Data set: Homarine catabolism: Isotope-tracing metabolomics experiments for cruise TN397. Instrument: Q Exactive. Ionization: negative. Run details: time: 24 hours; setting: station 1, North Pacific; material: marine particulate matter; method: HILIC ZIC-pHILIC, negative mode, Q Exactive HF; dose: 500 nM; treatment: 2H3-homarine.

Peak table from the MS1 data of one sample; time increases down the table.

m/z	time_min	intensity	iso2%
128.8912	10.12	4.3e5	-
89.9686	10.12	3.5e5	-
112.9982	10.14	1.6e5	-
120.0557	10.17	2.8e5	-
135.0667	10.17	8.2e4	-
131.0009	10.17	6.0e4	-
109.0397	10.18	5.3e5	-
91.0291	10.18	4.0e5	-
99.0188	10.18	1.0e5	-
116.0011	10.18	5.3e4	-
94.9240	10.20	3.4e5	-
96.9210	10.23	7.0e4	-
61.0167	10.24	2.1e5	-
94.9240	10.37	3.2e5	-
154.0171	10.37	1.2e5	-
61.0175	10.37	1.1e5	-
76.9869	10.41	1.4e5	-
250.0490	10.41	7.4e4	-
154.9932	10.41	5.5e4	-
91.0291	10.46	3.6e5	-
116.0244	10.46	1.1e5	-
99.0188	10.46	9.7e4	-
516.9920	10.51	5.4e4	-
436.4882	10.52	8.2e4	-
61.0167	10.54	1.4e5	-
92.0243	10.56	4.0e5	-
167.0204	10.56	3.8e5	-
61.0014	10.57	8.9e4	-
839.0051	10.57	5.0e4	-
106.9217	10.60	1.9e5	-
498.3257	10.60	5.2e4	-
245.0433	10.62	1.9e5	-
463.9882	10.62	1.1e5	-
99.0188	10.62	7.4e4	-
490.4902	10.62	7.2e4	-
838.0067	10.62	7.1e4	-
597.4949	10.62	6.6e4	-
621.9997	10.62	6.0e4	-
195.0439	10.62	5.9e4	-
624.9955	10.62	5.9e4	-
145.0690	10.63	5.4e4	-
163.0797	10.65	4.4e5	-
94.9240	10.65	3.2e5	-
329.4831	10.65	2.1e5	-
135.0289	10.65	1.6e5	-
489.4917	10.65	7.7e4	-
622.9983	10.65	7.0e4	-
488.4932	10.65	6.5e4	-
410.9849	10.65	6.3e4	-
570.9936	10.65	5.4e4	-
246.9824	10.67	1.6e5	-
411.9837	10.67	8.9e4	-
96.9210	10.67	5.8e4	-
184.0069	10.68	2.3e5	-
407.9895	10.68	1.2e5	-
358.9804	10.68	8.9e4	-
108.9188	10.70	1.9e5	-
127.9424	10.70	9.5e4	-
99.0187	10.70	8.0e4	-
110.9158	10.70	6.8e4	-
837.3398	10.70	6.1e4	-
353.9879	10.70	5.7e4	-
491.4888	10.70	5.2e4	-
91.0291	10.72	3.0e5	-
250.9765	10.72	1.7e5	-
299.9859	10.72	1.4e5	-
437.4868	10.72	6.7e4	-
569.9947	10.73	8.4e4	-
383.4849	10.73	7.5e4	-
252.9737	10.73	7.2e4	-
543.4935	10.73	5.2e4	-
144.9691	10.75	3.8e5	-
108.9188	10.75	2.0e5	-
331.4802	10.75	9.9e4	-
146.9662	10.75	5.2e4	-
197.9728	10.76	4.5e5	-
462.9901	10.76	2.6e5	-
328.4846	10.76	1.8e5	-
91.9656	10.76	1.4e5	-
289.0700	10.76	1.1e5	-
623.9969	10.76	7.7e4	-
695.3337	10.76	6.6e4	-
694.6680	10.76	6.1e4	-
625.9939	10.76	5.4e4	-
301.9829	10.78	3.4e5	-
123.9483	10.78	3.1e5	-
125.9454	10.78	3.0e5	-
303.9800	10.78	2.5e5	-
356.9833	10.78	2.3e5	-
354.9863	10.78	1.9e5	-
464.9868	10.78	1.9e5	50
330.4817	10.78	1.8e5	-
460.9930	10.78	1.7e5	-
409.9866	10.78	1.7e5	-
355.9848	10.78	1.4e5	-
305.9771	10.78	1.2e5	-
517.9906	10.78	1.1e5	-
199.9699	10.78	1.0e5	-
515.9933	10.78	1.0e5	-
327.4862	10.78	9.5e4	-
99.0188	10.78	7.8e4	-
408.9881	10.78	7.5e4	-
836.0095	10.78	7.2e4	-
598.4935	10.78	7.0e4	-
384.4836	10.78	6.8e4	-
435.4898	10.78	6.3e4	-
595.4986	10.78	6.0e4	-
542.4948	10.78	5.8e4	-
413.9806	10.78	5.3e4	-
91.0290	10.79	2.9e5	-
461.9913	10.79	8.6e4	-
174.0769	10.79	7.3e4	-
382.4865	10.79	7.2e4	-
352.9895	10.79	5.8e4	-
596.4966	10.79	5.7e4	-
571.9920	10.79	5.0e4	-
357.9819	10.81	1.0e5	-
201.0001	10.81	4.9e4	-
157.0099	10.82	1.6e5	-
96.9195	10.82	6.4e4	-
112.9845	10.84	5.6e4	-
109.0397	10.86	4.1e5	-
124.0063	10.86	2.9e5	-
118.0500	10.86	7.7e4	-
217.0483	10.87	1.1e5	-
110.9250	10.90	3.8e5	84
76.9869	10.90	2.1e5	-
172.0277	10.90	1.6e5	-
126.9026	10.90	1.4e5	-
104.0243	10.90	1.1e5	-
128.8997	10.90	7.9e4	-
145.0167	10.90	6.1e4	-
146.8659	10.92	1.7e5	-
199.0045	10.92	1.4e5	-
136.8908	10.92	1.2e5	-
114.9193	10.92	7.6e4	-
94.0036	10.92	6.2e4	-
148.8630	10.92	6.1e4	-
92.9269	10.93	5.5e5	-
94.9240	10.93	4.0e5	-
134.8827	10.93	2.3e5	-
144.8689	10.93	2.1e5	-
108.9364	10.93	9.6e4	-
93.9597	10.93	5.2e4	-
126.0023	10.93	5.0e4	-
91.0291	10.95	5.9e5	-
330.9196	10.95	1.0e5	-
132.9534	10.95	1.0e5	-
140.0457	10.95	8.3e4	-
94.9560	10.95	7.9e4	-
210.0785	10.95	5.7e4	-
210.9315	10.96	4.8e5	-
134.8937	10.96	3.5e5	-
92.9589	10.96	2.2e5	-
159.9047	10.96	1.2e5	-
100.9700	10.96	6.9e4	-
214.0793	10.96	6.9e4	-
135.8939	10.96	5.2e4	-
80.9640	10.98	5.2e5	-
209.9340	10.98	1.2e5	-
286.9122	10.98	9.6e4	-
74.9608	10.98	7.4e4	-
169.8333	10.98	5.9e4	-
128.0316	10.99	5.8e5	-
116.9274	10.99	1.2e5	-
135.9701	10.99	5.0e4	-
115.0754	11.01	3.5e5	-
61.0019	11.01	2.4e5	-
87.0440	11.07	3.6e5	-
148.9611	11.07	1.1e5	-
166.0537	11.09	5.8e5	-
93.0192	11.09	5.1e4	-
283.2646	11.10	1.0e5	-
61.0271	11.10	7.7e4	-
61.0174	11.12	5.1e5	-
232.9247	11.12	7.1e4	-
150.0301	11.12	5.8e4	-
156.9426	11.12	5.5e4	-
151.0619	11.12	5.4e4	-
205.0718	11.13	9.2e4	-
61.9982	11.15	1.1e5	-
139.0505	11.15	6.9e4	-
167.0570	11.17	5.8e4	-
91.0389	11.17	4.9e4	-
154.9466	11.18	2.0e5	-
132.9834	11.18	1.3e5	-
140.9648	11.18	8.6e4	-
312.1305	11.18	8.0e4	-
214.0781	11.18	7.4e4	-
145.0135	11.18	6.0e4	-
95.9750	11.20	2.4e5	-
173.9570	11.20	7.8e4	-
165.0401	11.20	7.4e4	-
61.0166	11.21	5.4e5	-
154.0614	11.21	5.5e4	-
131.0355	11.23	4.1e5	-
122.0350	11.23	3.9e5	-
90.0087	11.23	2.6e5	-
121.0398	11.23	1.9e5	-
116.0244	11.23	1.8e5	-
76.9869	11.23	1.7e5	-
149.0461	11.23	1.4e5	-
172.0623	11.23	1.2e5	-
225.0893	11.23	6.5e4	-
213.0880	11.23	6.3e4	-
162.0778	11.23	6.2e4	-
204.0887	11.23	5.8e4	-
152.9704	11.23	5.7e4	-
151.0505	11.23	5.2e4	-
164.0822	11.23	5.1e4	-
61.0359	11.24	1.1e5	-
210.0593	11.24	8.7e4	-
158.0465	11.24	8.3e4	-
202.0732	11.24	8.0e4	-
137.0460	11.24	6.6e4	-
164.0459	11.24	6.5e4	-
160.0622	11.24	6.2e4	-
85.0284	11.26	1.9e5	-
215.0327	11.26	5.3e4	-
129.0184	11.27	4.2e5	-
101.0597	11.29	2.4e5	-
214.0805	11.29	1.1e5	-
157.0114	11.29	5.7e4	-
441.0379	11.31	1.9e5	-
289.0419	11.31	1.5e5	-
249.9703	11.31	1.1e5	-
280.1041	11.31	9.0e4	-
178.0364	11.31	6.9e4	-
228.0698	11.31	6.2e4	-
169.0976	11.31	5.3e4	-
237.0616	11.32	6.9e4	-
116.0343	11.32	5.7e4	-
61.0271	11.35	1.0e5	-
191.0562	11.35	5.5e4	-
307.0525	11.35	5.4e4	-
289.0545	11.37	1.2e5	-
88.0393	11.37	8.3e4	-
183.0672	11.38	5.6e4	-
117.0183	11.40	7.5e4	-
331.1151	11.40	6.2e4	-
115.0390	11.41	1.9e5	-
195.0506	11.41	9.2e4	-
131.0453	11.41	8.9e4	-
127.0503	11.43	9.2e4	-
112.0142	11.44	5.6e4	-
243.0990	11.46	7.4e4	-
61.0175	11.49	5.1e5	-
225.0892	11.49	5.9e4	-
133.9842	11.49	4.9e4	-
219.0508	11.51	1.6e5	-
214.0806	11.52	9.3e4	-
134.9810	11.52	5.6e4	-
215.0096	11.56	5.6e4	-
318.0962	11.57	9.8e4	-
171.0058	11.59	9.6e4	-
210.0783	11.59	5.9e4	-
71.0127	11.60	2.5e5	-
87.0440	11.62	3.5e5	-
122.0350	11.62	3.2e5	-
97.0396	11.62	2.8e5	-
133.0398	11.62	1.1e5	-
146.0352	11.62	9.6e4	-
107.0369	11.62	8.6e4	-
133.0591	11.62	8.5e4	-
160.0621	11.62	7.9e4	-
185.0827	11.62	7.1e4	-
137.0460	11.62	5.8e4	-
142.0402	11.62	5.7e4	-
151.0392	11.62	5.6e4	-
151.0618	11.62	5.3e4	-
94.0400	11.62	5.3e4	-
61.0006	11.63	5.5e5	-
173.0454	11.63	1.2e5	-
166.0616	11.63	6.8e4	-
148.0621	11.63	5.1e4	-
311.9019	11.65	5.9e4	-
150.0301	11.65	5.2e4	-
134.9597	11.66	2.4e5	-
143.1069	11.66	2.0e5	-
84.0080	11.66	1.9e5	-
155.9462	11.66	1.3e5	-
292.8918	11.66	1.0e5	-
152.9704	11.66	9.7e4	-
157.0114	11.66	7.0e4	-
82.9598	11.66	6.3e4	-
94.0036	11.66	6.3e4	-
193.0728	11.66	6.0e4	-
199.1701	11.66	5.2e4	-
441.1252	11.66	4.9e4	-
173.9569	11.68	3.9e5	-
310.9026	11.68	2.3e5	-
104.0343	11.68	1.3e5	-
212.9375	11.68	8.9e4	-
235.9537	11.68	8.6e4	-
78.9657	11.68	7.5e4	-
194.9394	11.68	7.3e4	-
150.9373	11.68	6.7e4	-
135.9701	11.68	6.1e4	-
93.0003	11.68	5.5e4	-
234.9214	11.68	5.4e4	-
232.9247	11.70	4.3e5	-
174.9542	11.70	2.6e5	-
214.0483	11.70	1.4e5	-
77.9685	11.70	8.8e4	-
156.9432	11.70	8.4e4	-
210.9314	11.71	5.2e5	-
286.9124	11.71	3.1e5	-
209.9339	11.71	1.5e5	-
288.9094	11.71	1.3e5	-
364.8897	11.71	6.5e4	-
109.9410	11.71	5.1e4	-
61.0037	11.73	9.9e4	-
233.9243	11.73	7.6e4	-
211.9311	11.73	5.4e4	-
255.2332	11.74	1.5e5	-
191.0933	11.74	5.2e4	-
194.9055	11.76	2.0e5	-
96.9837	11.76	1.6e5	-
130.9564	11.76	9.5e4	-
61.0051	11.76	8.4e4	-
135.9442	11.77	4.6e5	-
87.0076	11.77	1.8e5	-
110.0237	11.77	6.6e4	-
137.9397	11.79	2.0e5	-
61.0270	11.79	1.2e5	-
211.0375	11.79	6.2e4	-
161.0453	11.80	1.3e5	-
200.0938	11.80	5.7e4	-
122.0349	11.82	3.0e5	-
135.0303	11.84	8.0e4	-
116.0343	11.84	6.5e4	-
174.0667	11.84	6.4e4	-
79.0290	11.84	6.2e4	-
201.0779	11.84	6.1e4	-
76.9869	11.85	1.5e5	-
94.0400	11.85	5.9e4	-
171.1384	11.85	5.9e4	-
203.0934	11.85	5.7e4	-
138.0664	11.87	1.7e5	-
346.0564	11.87	6.6e4	-
158.0465	11.87	5.3e4	-
174.0780	11.88	6.1e4	-
84.0444	11.88	5.0e4	-
73.0158	11.90	8.9e4	-
188.0565	11.91	8.3e4	-
128.0343	11.93	4.0e5	-
151.0617	11.93	6.2e4	-
154.0614	11.93	4.9e4	-
61.0024	11.94	3.2e5	-
214.0809	11.96	1.2e5	-
147.0292	11.96	9.2e4	-
116.9275	11.97	2.9e5	-
320.0113	11.97	1.1e5	-
237.1244	11.97	1.0e5	-
170.9963	11.97	6.5e4	-
132.9933	11.97	5.4e4	-
117.0181	12.00	6.5e4	-
88.9870	12.00	6.4e4	-
122.0349	12.02	3.0e5	-
168.0272	12.02	1.4e5	-
162.0778	12.02	7.0e4	-
179.0569	12.02	6.4e4	-
128.0343	12.04	5.6e5	-
141.0006	12.04	9.9e4	-
202.0031	12.04	8.6e4	-
164.0459	12.04	7.9e4	-
178.0616	12.04	5.0e4	-
194.9966	12.05	1.8e5	-
148.0621	12.05	5.3e4	-
186.0253	12.07	1.8e5	-
318.0584	12.08	8.0e4	-
181.0136	12.10	1.2e5	-
61.0041	12.10	8.7e4	-
315.0688	12.10	6.3e4	-
95.0603	12.10	5.4e4	-
130.9563	12.10	5.1e4	-
228.0698	12.11	5.6e4	-
76.9902	12.14	1.7e5	-
377.0860	12.14	1.6e5	-
112.0142	12.14	5.7e4	-
122.0349	12.16	3.0e5	-
112.9982	12.16	1.6e5	-
319.0507	12.16	5.8e4	-
379.0827	12.16	4.9e4	-
61.0012	12.19	2.2e5	-
209.9338	12.19	6.1e4	-
179.0567	12.20	4.9e4	-
84.0080	12.22	1.9e5	-
225.0892	12.23	5.7e4	-
178.0616	12.23	5.2e4	-
117.9277	12.23	5.0e4	-
137.0460	12.28	6.3e4	-
84.0443	12.28	4.9e4	-
191.0934	12.30	5.2e4	-
61.0025	12.31	1.4e5	-
131.0354	12.33	2.8e5	-
199.1701	12.33	5.7e4	-
117.0911	12.37	7.2e4	-
122.0350	12.39	3.7e5	-
108.0193	12.39	2.1e5	-
